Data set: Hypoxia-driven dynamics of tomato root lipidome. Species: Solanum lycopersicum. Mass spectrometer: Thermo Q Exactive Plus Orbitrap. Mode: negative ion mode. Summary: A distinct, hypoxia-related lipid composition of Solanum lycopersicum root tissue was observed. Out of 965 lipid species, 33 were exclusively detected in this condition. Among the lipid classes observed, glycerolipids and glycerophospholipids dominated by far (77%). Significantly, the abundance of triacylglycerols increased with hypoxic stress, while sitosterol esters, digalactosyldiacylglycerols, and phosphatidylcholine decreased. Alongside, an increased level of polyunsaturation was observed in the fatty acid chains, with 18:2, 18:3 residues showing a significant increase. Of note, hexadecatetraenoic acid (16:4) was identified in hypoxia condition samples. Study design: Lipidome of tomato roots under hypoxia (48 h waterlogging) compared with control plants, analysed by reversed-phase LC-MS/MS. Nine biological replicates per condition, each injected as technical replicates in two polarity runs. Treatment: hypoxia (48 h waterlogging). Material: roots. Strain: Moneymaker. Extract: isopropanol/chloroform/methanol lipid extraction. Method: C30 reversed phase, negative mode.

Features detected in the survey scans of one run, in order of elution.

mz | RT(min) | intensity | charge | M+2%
752.5235 | 12.72 | 3.9e5 | 1 | -
793.5141 | 12.72 | 2.3e5 | 1 | 16
113.0227 | 12.72 | 1.7e5 | - | -
112.9802 | 12.72 | 1.5e5 | - | -
819.5298 | 12.72 | 1.5e5 | 1 | -
200.8581 | 12.72 | 8.5e4 | - | -
224.8797 | 12.72 | 7.1e4 | - | -
681.4195 | 12.72 | 6.7e4 | 1 | -
567.4262 | 12.72 | 5.9e4 | 1 | -
173.9252 | 12.72 | 5.7e4 | - | -
784.5134 | 12.73 | 2.4e5 | - | -
118.9254 | 12.73 | 7.7e4 | - | -
112.9805 | 12.75 | 1.1e5 | - | -
112.9458 | 12.75 | 1.1e5 | - | -
797.5419 | 12.75 | 8.1e4 | 1 | -
774.5728 | 12.75 | 6.0e4 | 1 | 15
248.9602 | 12.76 | 9.7e4 | - | -
112.9443 | 12.76 | 6.9e4 | - | -
765.5495 | 12.78 | 5.8e4 | 1 | -
113.0230 | 12.79 | 1.1e5 | - | -
112.9807 | 12.79 | 6.9e4 | - | -
117.9349 | 12.83 | 1.2e5 | - | -
113.0235 | 12.84 | 6.9e4 | - | -
112.9808 | 12.87 | 5.8e4 | - | -
100.9321 | 12.89 | 2.8e5 | - | -
113.0229 | 12.89 | 8.7e4 | - | -
764.5458 | 12.90 | 1.4e5 | - | -
475.3790 | 12.90 | 6.7e4 | 1 | -
116.9194 | 12.91 | 1.3e5 | - | -
742.5375 | 12.96 | 8.1e4 | - | -
756.5182 | 12.97 | 1.1e5 | - | -
757.5214 | 12.99 | 5.5e4 | 1 | -
733.5026 | 13.02 | 7.7e4 | 1 | -
891.5441 | 13.04 | 9.1e4 | 1 | 18
767.5310 | 13.06 | 9.4e4 | 1 | 15
688.4919 | 13.07 | 4.0e5 | 1 | -
145.9224 | 13.09 | 1.2e5 | - | -
797.5418 | 13.09 | 9.6e4 | 1 | -
100.9321 | 13.10 | 3.3e5 | - | -
159.9745 | 13.13 | 2.6e5 | - | -
100.9321 | 13.14 | 3.6e5 | - | -
149.9356 | 13.15 | 2.7e5 | - | -
831.5854 | 13.16 | 1.2e5 | - | -
100.9321 | 13.18 | 3.3e5 | - | -
790.5604 | 13.18 | 2.5e5 | 1 | 13
397.3685 | 13.22 | 1.5e5 | 1 | -
112.9804 | 13.22 | 9.9e4 | - | -
565.5095 | 13.22 | 8.2e4 | 1 | -
642.5197 | 13.22 | 1.4e5 | - | -
574.5321 | 13.23 | 4.9e5 | - | -
592.5286 | 13.24 | 1.5e5 | 1 | 8
529.5306 | 13.24 | 7.7e4 | - | -
987.6257 | 13.25 | 1.5e5 | 1 | 18
113.0233 | 13.25 | 1.2e5 | - | -
112.9802 | 13.25 | 1.2e5 | - | -
673.4719 | 13.25 | 9.8e4 | - | -
600.5208 | 13.25 | 7.9e4 | 1 | 11
798.6075 | 13.29 | 2.1e5 | - | -
145.9224 | 13.29 | 2.0e5 | 1 | -
786.5735 | 13.29 | 1.1e5 | 1 | 13
226.9779 | 13.29 | 1.0e5 | - | -
112.9447 | 13.29 | 9.5e4 | - | -
812.5447 | 13.29 | 6.7e4 | 1 | 19
100.9321 | 13.30 | 4.9e5 | - | -
116.9194 | 13.30 | 2.7e5 | - | -
717.4712 | 13.30 | 1.7e5 | 1 | -
117.9272 | 13.30 | 1.5e5 | - | -
113.0227 | 13.31 | 1.2e5 | - | -
134.8933 | 13.31 | 8.4e4 | - | -
112.9874 | 13.31 | 8.1e4 | - | -
697.4815 | 13.31 | 7.5e4 | - | -
117.9349 | 13.32 | 1.8e5 | - | -
580.4944 | 13.34 | 1.4e5 | 1 | 9
112.9457 | 13.34 | 7.7e4 | - | -
134.8933 | 13.35 | 1.2e5 | - | -
113.0233 | 13.37 | 9.0e4 | - | -
889.6410 | 13.39 | 7.1e4 | - | -
807.5297 | 13.41 | 1.2e5 | 1 | 15
797.6041 | 13.42 | 4.5e5 | - | -
134.8933 | 13.42 | 1.3e5 | - | -
113.0230 | 13.42 | 8.7e4 | - | -
799.6104 | 13.43 | 5.9e4 | - | -
815.4352 | 13.43 | 5.4e4 | - | -
146.9224 | 13.47 | 1.0e5 | - | -
145.9224 | 13.48 | 2.3e5 | 1 | -
598.5050 | 13.48 | 6.6e4 | 1 | -
222.8776 | 13.48 | 1.4e5 | - | -
854.5918 | 13.48 | 1.2e5 | 1 | 16
221.8782 | 13.48 | 5.9e4 | - | -
146.9223 | 13.51 | 9.1e4 | - | -
224.8797 | 13.53 | 6.1e4 | - | -
723.5085 | 13.54 | 1.5e5 | - | -
814.4336 | 13.55 | 9.9e4 | - | -
219.8780 | 13.55 | 9.1e4 | - | -
220.8769 | 13.56 | 1.1e5 | - | -
863.4372 | 13.56 | 8.0e4 | - | -
112.9803 | 13.59 | 5.7e4 | - | -
586.4839 | 13.60 | 8.2e4 | - | -
100.9321 | 13.62 | 4.0e5 | - | -
116.9194 | 13.62 | 2.1e5 | - | -
112.9805 | 13.62 | 8.2e4 | - | -
113.0228 | 13.64 | 9.5e4 | - | -
112.9800 | 13.64 | 7.5e4 | - | -
748.5214 | 13.67 | 2.8e5 | - | -
146.9224 | 13.67 | 1.1e5 | - | -
112.9448 | 13.67 | 8.3e4 | - | -
112.9802 | 13.67 | 7.8e4 | - | -
743.5330 | 13.67 | 6.1e4 | - | -
113.0230 | 13.68 | 9.6e4 | - | -
749.5247 | 13.69 | 7.4e4 | - | -
702.5081 | 13.72 | 6.9e4 | - | -
112.9445 | 13.73 | 6.9e4 | - | -
773.5339 | 13.74 | 2.8e5 | - | -
112.9802 | 13.74 | 7.5e4 | - | -
774.5373 | 13.76 | 1.5e5 | 1 | -
862.5531 | 13.77 | 2.3e5 | 1 | 7
975.6259 | 13.79 | 2.3e5 | 1 | 20
861.5497 | 13.79 | 4.8e5 | - | -
800.5449 | 13.84 | 9.8e4 | 1 | -
134.8933 | 13.86 | 2.3e5 | - | -
113.0219 | 13.86 | 6.3e4 | - | -
987.6259 | 13.87 | 1.1e5 | 1 | 24
248.9602 | 13.87 | 8.9e4 | - | -
112.9801 | 13.88 | 9.3e4 | - | -
129.0544 | 13.90 | 7.6e4 | - | -
112.9445 | 13.90 | 8.8e4 | - | -
843.5949 | 13.92 | 4.3e5 | - | -
849.5496 | 13.94 | 3.5e5 | 1 | 15
149.9357 | 13.94 | 3.4e5 | - | -
844.5980 | 13.94 | 1.2e5 | - | -
146.9222 | 13.97 | 1.3e5 | - | -
443.3530 | 13.98 | 1.4e5 | 1 | -
708.5457 | 13.98 | 8.9e4 | - | -
837.5735 | 13.99 | 9.0e4 | 1 | -
112.9456 | 14.00 | 1.4e5 | - | -
112.9800 | 14.01 | 1.5e5 | - | -
146.9221 | 14.01 | 1.1e5 | - | -
113.9875 | 14.02 | 4.8e5 | - | -
786.5292 | 14.02 | 4.5e5 | 1 | 17
766.5392 | 14.02 | 3.5e5 | 1 | 14
685.4814 | 14.02 | 2.5e5 | 1 | 12
113.9248 | 14.02 | 1.9e5 | - | -
100.9245 | 14.02 | 1.0e5 | - | -
127.0387 | 14.02 | 5.4e4 | - | -
113.0231 | 14.03 | 1.8e5 | - | -
212.9102 | 14.05 | 4.2e5 | - | -
226.9780 | 14.05 | 3.0e5 | - | -
112.9801 | 14.05 | 1.4e5 | - | -
145.9300 | 14.05 | 1.1e5 | - | -
158.9897 | 14.05 | 9.1e4 | - | -
799.5577 | 14.07 | 5.7e4 | - | -
117.9349 | 14.07 | 3.1e5 | - | -
145.9224 | 14.10 | 3.7e5 | - | -
113.0220 | 14.10 | 1.0e5 | - | -
113.9248 | 14.15 | 1.6e5 | - | -
112.9805 | 14.16 | 1.4e5 | - | -
137.0232 | 14.16 | 8.0e4 | - | -
129.0180 | 14.16 | 7.4e4 | - | -
112.9808 | 14.18 | 1.0e5 | - | -
136.8903 | 14.22 | 6.6e4 | - | -
737.5247 | 14.24 | 7.0e4 | 1 | -
113.0233 | 14.25 | 1.4e5 | - | -
112.9444 | 14.25 | 7.5e4 | - | -
146.9221 | 14.26 | 9.3e4 | - | -
956.6656 | 14.29 | 7.3e4 | 1 | -
736.4921 | 14.30 | 6.0e4 | 1 | -
954.6591 | 14.31 | 3.5e5 | 1 | -
951.5126 | 14.31 | 2.2e5 | 1 | 40
567.3820 | 14.31 | 1.8e5 | 1 | 39
773.5338 | 14.32 | 1.8e5 | 1 | 12
702.5080 | 14.35 | 3.9e5 | 1 | 11
112.9453 | 14.35 | 1.2e5 | - | -
258.9007 | 14.35 | 1.1e5 | - | -
778.5601 | 14.35 | 1.0e5 | - | -
145.9224 | 14.36 | 3.0e5 | - | -
145.0494 | 14.36 | 1.8e5 | - | -
112.9800 | 14.36 | 1.3e5 | - | -
937.6108 | 14.39 | 5.4e4 | 1 | 22
112.9458 | 14.40 | 1.3e5 | - | -
146.9224 | 14.40 | 1.2e5 | - | -
582.5102 | 14.40 | 6.3e4 | 1 | -
113.9875 | 14.42 | 4.6e5 | - | -
411.3843 | 14.42 | 3.4e5 | - | -
113.0233 | 14.42 | 1.7e5 | - | -
112.9799 | 14.42 | 1.4e5 | - | -
650.4977 | 14.42 | 8.2e4 | 1 | -
754.5392 | 14.43 | 3.9e5 | 1 | 13
761.5337 | 14.43 | 2.3e5 | 1 | 15
113.0226 | 14.45 | 1.6e5 | - | -
112.9445 | 14.45 | 1.1e5 | - | -
112.9803 | 14.45 | 1.4e5 | - | -
412.3877 | 14.45 | 9.8e4 | 1 | -
867.5452 | 14.46 | 9.1e4 | 1 | 17
112.9804 | 14.48 | 1.2e5 | - | -
112.9458 | 14.50 | 1.2e5 | - | -
113.9874 | 14.51 | 4.0e5 | - | -
842.5916 | 14.51 | 2.0e5 | 1 | 17
601.3431 | 14.52 | 1.7e5 | 1 | 61
431.3529 | 14.53 | 8.4e4 | - | -
963.6260 | 14.59 | 2.9e5 | 1 | 18
825.5735 | 14.63 | 2.8e5 | 1 | 17
103.0386 | 14.63 | 1.0e5 | - | -
787.5505 | 14.64 | 8.6e4 | 1 | 31
893.5608 | 14.64 | 7.6e4 | - | -
112.9800 | 14.64 | 1.4e5 | - | -
587.4680 | 14.65 | 2.5e5 | 1 | -
113.0227 | 14.68 | 1.6e5 | - | -
146.9222 | 14.68 | 9.5e4 | - | -
113.0226 | 14.73 | 1.7e5 | - | -
146.9218 | 14.73 | 9.1e4 | - | -
248.9602 | 14.75 | 2.6e5 | 1 | -
112.9800 | 14.76 | 1.5e5 | - | -
479.3740 | 14.77 | 1.3e5 | 1 | 10
146.9222 | 14.78 | 1.1e5 | - | -
833.5993 | 14.78 | 7.5e4 | - | -
146.9219 | 14.81 | 9.3e4 | - | -
103.0386 | 14.81 | 1.1e5 | - | -
990.6453 | 14.81 | 1.0e5 | - | -
100.9245 | 14.82 | 8.7e4 | - | -
113.9875 | 14.84 | 5.0e5 | - | -
989.6417 | 14.84 | 1.6e5 | - | -
112.9445 | 14.85 | 1.4e5 | - | -
593.3514 | 14.86 | 1.9e5 | 1 | 12
133.9223 | 14.86 | 1.8e5 | - | -
112.9457 | 14.86 | 1.6e5 | - | -
114.9326 | 14.89 | 1.5e5 | - | -
221.8782 | 14.89 | 6.7e4 | - | -
162.8923 | 14.89 | 6.3e4 | - | -
812.5447 | 14.90 | 3.9e5 | 1 | -
142.9278 | 14.90 | 2.3e5 | - | -
133.9223 | 14.90 | 2.2e5 | 1 | -
113.0235 | 14.90 | 1.9e5 | - | -
112.9800 | 14.90 | 1.9e5 | - | -
134.8933 | 14.90 | 1.4e5 | - | -
219.8780 | 14.90 | 1.3e5 | - | -
220.8769 | 14.90 | 1.3e5 | - | -
690.5076 | 14.90 | 8.8e4 | 1 | -
213.9101 | 14.90 | 8.3e4 | 1 | -
160.9782 | 14.90 | 6.5e4 | - | -
145.9224 | 14.91 | 5.0e5 | - | -
258.9006 | 14.91 | 1.9e5 | - | -
222.8776 | 14.91 | 1.8e5 | - | -
101.9322 | 14.91 | 1.4e5 | - | -
160.9172 | 14.91 | 7.9e4 | - | -
224.8797 | 14.91 | 7.5e4 | - | -
303.8983 | 14.91 | 5.4e4 | 1 | -
189.9203 | 14.92 | 3.6e5 | - | -
673.4811 | 14.92 | 6.4e4 | 1 | -
271.0159 | 14.92 | 5.7e4 | - | -
114.9326 | 14.93 | 1.4e5 | - | -
131.9143 | 14.93 | 1.1e5 | 1 | -
257.9084 | 14.93 | 5.8e4 | - | -
127.0387 | 14.93 | 5.5e4 | - | -
117.9349 | 14.94 | 3.9e5 | - | -
156.9799 | 14.94 | 3.3e5 | 1 | 28
113.9248 | 14.94 | 2.6e5 | - | -
749.5337 | 14.94 | 1.8e5 | 1 | 12
117.9176 | 14.94 | 1.6e5 | - | -
145.9300 | 14.94 | 1.4e5 | - | -
216.8790 | 14.94 | 1.0e5 | - | -
130.9277 | 14.94 | 9.5e4 | - | -
200.8580 | 14.94 | 8.5e4 | - | -
113.0227 | 14.95 | 1.9e5 | - | -
160.9727 | 14.96 | 1.8e5 | - | -
173.9252 | 14.96 | 7.3e4 | - | -
149.9357 | 14.96 | 3.8e5 | - | -
231.9312 | 14.96 | 1.9e5 | - | -
113.0240 | 14.96 | 1.1e5 | - | -
218.8773 | 14.96 | 7.4e4 | - | -
342.8548 | 14.96 | 5.7e4 | - | -
197.9624 | 14.96 | 5.4e4 | - | -
248.9602 | 15.02 | 2.4e5 | - | -
112.9807 | 15.02 | 1.4e5 | - | -
112.9807 | 15.03 | 1.3e5 | - | -
113.0234 | 15.04 | 1.6e5 | - | -
754.5392 | 15.04 | 1.2e5 | 1 | -
583.4730 | 15.04 | 9.1e4 | - | -
628.5307 | 15.04 | 6.3e4 | - | -
792.5761 | 15.05 | 1.7e5 | 1 | 15
832.5981 | 15.12 | 4.9e5 | 1 | 4
113.0235 | 15.12 | 1.3e5 | - | -
113.0226 | 15.16 | 1.4e5 | - | -
856.6072 | 15.17 | 1.7e5 | 1 | -
112.9463 | 15.19 | 8.3e4 | - | -
989.6415 | 15.20 | 2.3e5 | 1 | 20
813.5751 | 15.20 | 1.0e5 | - | -
584.5257 | 15.21 | 1.3e5 | - | -
652.5133 | 15.23 | 1.5e5 | 1 | -
113.0224 | 15.23 | 1.2e5 | - | -
581.5261 | 15.23 | 8.4e4 | 1 | -
113.0238 | 15.25 | 1.1e5 | - | -
103.0385 | 15.25 | 1.1e5 | - | -
649.5137 | 15.25 | 7.2e4 | - | -
820.5981 | 15.31 | 1.7e5 | 1 | -
146.9223 | 15.31 | 1.2e5 | - | -
623.5043 | 15.32 | 3.3e5 | 1 | 11
863.5651 | 15.32 | 1.6e5 | 1 | 21
112.9808 | 15.32 | 1.4e5 | - | -
112.9457 | 15.32 | 1.3e5 | - | -
248.9601 | 15.34 | 4.8e5 | 1 | -
112.9448 | 15.34 | 1.1e5 | - | -
180.9722 | 15.34 | 8.3e4 | - | -
587.4681 | 15.34 | 6.6e4 | - | -
113.0220 | 15.35 | 8.2e4 | - | -
977.6416 | 15.36 | 6.5e4 | 1 | -
661.5051 | 15.37 | 9.0e4 | 1 | -
705.5122 | 15.37 | 7.2e4 | 1 | -
113.0229 | 15.40 | 1.8e5 | - | -
100.9244 | 15.40 | 1.4e5 | - | -
342.8548 | 15.40 | 1.2e5 | - | -
261.9140 | 15.40 | 1.0e5 | - | -
341.8571 | 15.40 | 9.7e4 | - | -
197.9624 | 15.40 | 9.4e4 | - | -
294.9501 | 15.40 | 8.4e4 | - | -
112.9801 | 15.44 | 1.4e5 | - | -
271.0160 | 15.44 | 5.6e4 | - | -
226.9780 | 15.46 | 4.3e5 | - | -
200.8581 | 15.46 | 1.4e5 | - | -
258.9006 | 15.47 | 3.3e5 | - | -
133.9223 | 15.47 | 2.4e5 | - | -
117.9176 | 15.47 | 1.6e5 | - | -
114.9326 | 15.47 | 1.4e5 | - | -
259.9005 | 15.49 | 6.8e4 | - | -
844.6070 | 15.52 | 2.4e5 | 1 | 16
112.9456 | 15.53 | 1.6e5 | - | -
112.9800 | 15.54 | 1.6e5 | - | -
475.3790 | 15.54 | 1.4e5 | 1 | -
814.6055 | 15.55 | 6.7e4 | 1 | -
113.0237 | 15.60 | 1.2e5 | - | -
749.5337 | 15.64 | 2.3e5 | 1 | 15
738.5069 | 15.64 | 1.8e5 | 1 | -
112.9447 | 15.64 | 1.3e5 | - | -
146.9221 | 15.64 | 1.1e5 | - | -
642.5464 | 15.68 | 8.8e4 | 1 | -
930.6594 | 15.69 | 3.4e5 | 1 | 23
712.4910 | 15.69 | 8.1e4 | 1 | -
768.5549 | 15.73 | 2.7e5 | 1 | 14
112.9802 | 15.78 | 1.5e5 | - | -
127.0387 | 15.80 | 5.9e4 | - | -
112.9800 | 15.81 | 1.6e5 | - | -
112.9459 | 15.81 | 1.6e5 | - | -
113.9248 | 15.83 | 2.8e5 | - | -
112.9446 | 15.86 | 1.4e5 | - | -
129.0544 | 15.86 | 9.2e4 | - | -
699.4970 | 15.86 | 8.4e4 | - | -
117.9237 | 15.86 | 6.8e4 | - | -
113.0228 | 15.87 | 2.0e5 | - | -
114.9326 | 15.87 | 1.9e5 | - | -
547.3615 | 15.87 | 1.4e5 | - | -
158.9897 | 15.87 | 1.1e5 | - | -
118.9227 | 15.91 | 2.4e5 | - | -
112.9800 | 15.91 | 1.9e5 | - | -
112.9453 | 15.92 | 1.7e5 | - | -
112.9808 | 15.92 | 1.4e5 | - | -
845.6106 | 15.93 | 1.4e5 | - | -
134.9205 | 15.93 | 7.5e4 | - | -
127.0386 | 15.93 | 6.3e4 | - | -
589.4838 | 15.93 | 9.0e4 | 1 | -
113.0225 | 15.94 | 2.0e5 | - | -
112.9799 | 15.94 | 1.8e5 | - | -
738.5502 | 15.94 | 8.8e4 | - | -
844.6071 | 15.95 | 2.8e5 | - | -
112.9459 | 15.97 | 1.5e5 | - | -
826.5604 | 15.98 | 1.2e5 | - | -
112.9801 | 16.03 | 1.9e5 | - | -
856.6071 | 16.04 | 2.9e5 | 1 | 15
756.5553 | 16.04 | 9.6e4 | - | -
112.9461 | 16.06 | 1.7e5 | - | -
833.6107 | 16.07 | 1.1e5 | - | -
794.5706 | 16.07 | 6.0e4 | 1 | -
801.5733 | 16.08 | 2.2e5 | 1 | 14
112.9803 | 16.08 | 1.7e5 | - | -
832.6073 | 16.09 | 2.3e5 | - | -
113.0229 | 16.09 | 2.1e5 | - | -
158.9896 | 16.09 | 1.0e5 | - | -
127.0386 | 16.09 | 6.6e4 | - | -
197.9624 | 16.09 | 6.2e4 | - | -
143.0337 | 16.09 | 5.5e4 | - | -
113.9248 | 16.12 | 3.2e5 | - | -
118.9228 | 16.12 | 2.6e5 | - | -
158.9896 | 16.13 | 8.5e4 | - | -
114.9326 | 16.14 | 2.0e5 | - | -
112.9447 | 16.14 | 1.6e5 | - | -
112.9803 | 16.15 | 1.7e5 | - | -
117.9176 | 16.17 | 2.0e5 | - | -
535.4155 | 16.21 | 1.8e5 | 1 | -
176.9123 | 16.21 | 1.2e5 | - | -
136.8903 | 16.24 | 1.2e5 | - | -
156.9799 | 16.26 | 4.8e5 | - | -
112.9874 | 16.26 | 1.9e5 | - | -
113.9248 | 16.27 | 3.8e5 | - | -
134.8933 | 16.27 | 3.7e5 | - | -
133.9223 | 16.27 | 3.0e5 | - | -
827.5897 | 16.27 | 2.4e5 | 1 | 18
112.9801 | 16.27 | 2.1e5 | - | -
200.8581 | 16.27 | 2.0e5 | - | -
134.9205 | 16.27 | 8.2e4 | - | -
115.9150 | 16.27 | 5.9e4 | - | -
112.9458 | 16.27 | 1.6e5 | - | -
133.9223 | 16.31 | 3.2e5 | - | -
